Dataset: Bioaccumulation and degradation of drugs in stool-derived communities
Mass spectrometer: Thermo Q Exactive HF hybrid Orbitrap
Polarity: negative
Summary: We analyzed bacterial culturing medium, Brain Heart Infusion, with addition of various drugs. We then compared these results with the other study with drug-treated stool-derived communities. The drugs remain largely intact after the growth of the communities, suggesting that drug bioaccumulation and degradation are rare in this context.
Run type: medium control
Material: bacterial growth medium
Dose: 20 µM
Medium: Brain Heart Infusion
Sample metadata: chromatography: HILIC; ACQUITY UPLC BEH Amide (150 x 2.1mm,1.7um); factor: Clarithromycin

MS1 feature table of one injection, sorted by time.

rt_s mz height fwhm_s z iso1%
129 302.162 1.9e5 2 - -
129 295.112 8.0e5 3 1 19
129 526.234 3.5e5 3 - -
129 195.114 1.7e5 2 - -
129 317.135 1.6e5 4 - -
129 415.220 1.5e5 4 - -
129 678.384 1.3e5 3 - -
130 378.143 6.2e5 3 1 17
130 302.151 5.7e5 2 - -
130 233.037 5.1e5 6 - -
130 536.263 2.4e5 2 - -
130 309.121 2.3e5 3 - -
130 233.164 1.4e5 3 - -
130 344.146 8.2e5 2 1 18
130 296.100 6.5e5 2 1 13
130 233.042 5.6e5 4 - -
130 233.171 5.5e5 3 - -
130 424.184 5.5e5 2 - -
130 61.987 5.4e5 4 - -
130 333.029 3.7e5 2 - -
130 233.118 3.4e5 2 - -
130 264.088 3.1e5 5 - -
130 124.040 2.9e5 20 - -
130 153.066 2.8e5 3 - -
130 477.272 2.8e5 3 1 36
130 505.194 2.7e5 3 1 25
130 215.140 2.5e5 2 - -
130 233.093 2.5e5 1 - -
130 439.209 2.2e5 3 - -
130 367.163 1.9e5 2 - -
130 280.083 1.9e5 2 - -
130 383.194 1.9e5 10 - -
130 183.092 1.7e5 2 - -
130 331.081 1.5e5 2 - -
130 222.044 1.3e5 2 - -
130 560.321 1.2e5 3 - -
130 437.277 1.1e6 5 1 26
130 428.202 3.5e5 2 - -
130 522.330 2.7e5 3 1 31
130 603.266 2.6e5 2 - -
130 579.352 2.4e5 2 - -
130 552.268 2.2e5 2 - -
130 431.230 1.9e5 3 - -
130 535.278 1.8e5 2 - -
130 470.214 1.7e5 3 - -
130 440.201 1.5e5 5 - -
130 399.262 1.5e5 3 - -
130 443.288 1.3e5 3 - -
130 723.385 1.2e5 2 - -
131 360.195 5.6e5 3 1 23
131 219.089 3.4e5 2 - -
131 525.249 1.4e6 3 1 28
131 343.149 3.0e5 2 - -
131 197.066 2.9e5 3 - -
131 397.246 2.4e5 5 - -
131 396.173 1.6e5 3 - -
131 196.047 1.4e5 2 - -
132 151.060 4.5e5 3 - -
132 133.015 2.6e5 2 - -
132 205.073 2.2e5 2 - -
132 257.151 2.0e5 2 - -
132 89.024 1.3e6 5 - -
132 207.836 1.3e6 2 - -
132 205.839 1.3e6 2 - -
132 302.162 4.9e5 2 - -
132 196.811 3.5e5 3 - -
132 219.845 3.4e5 2 - -
132 258.819 3.3e5 2 - -
132 256.822 3.3e5 2 - -
132 253.827 3.2e5 2 - -
132 261.813 2.1e5 3 - -
132 180.899 1.8e5 6 - -
132 348.168 1.8e5 2 - -
132 376.152 1.0e6 2 1 18
132 227.049 9.8e5 3 - -
132 188.015 9.4e5 2 - -
132 96.969 7.5e5 1 - -
132 380.196 7.2e5 2 - -
132 545.283 6.6e5 2 1 34
132 338.139 5.0e5 2 - -
132 374.116 4.9e5 2 - -
132 344.219 4.6e5 4 - -
132 125.872 4.0e5 3 - -
132 486.202 3.4e5 2 - -
132 98.798 3.4e5 2 - -
132 426.236 3.3e5 2 - -
132 201.088 3.2e5 3 - -
132 221.903 3.0e5 3 - -
132 412.173 3.0e5 4 - -
132 473.254 3.0e5 3 - -
132 413.205 2.6e5 5 - -
132 315.156 2.4e5 3 - -
132 197.056 2.2e5 2 - -
132 348.193 2.1e5 3 - -
132 293.091 2.0e5 6 - -
132 491.214 2.0e5 1 - -
132 262.072 2.0e5 2 - -
132 127.869 1.9e5 4 - -
132 271.094 1.9e5 3 - -
132 284.114 1.8e5 4 - -
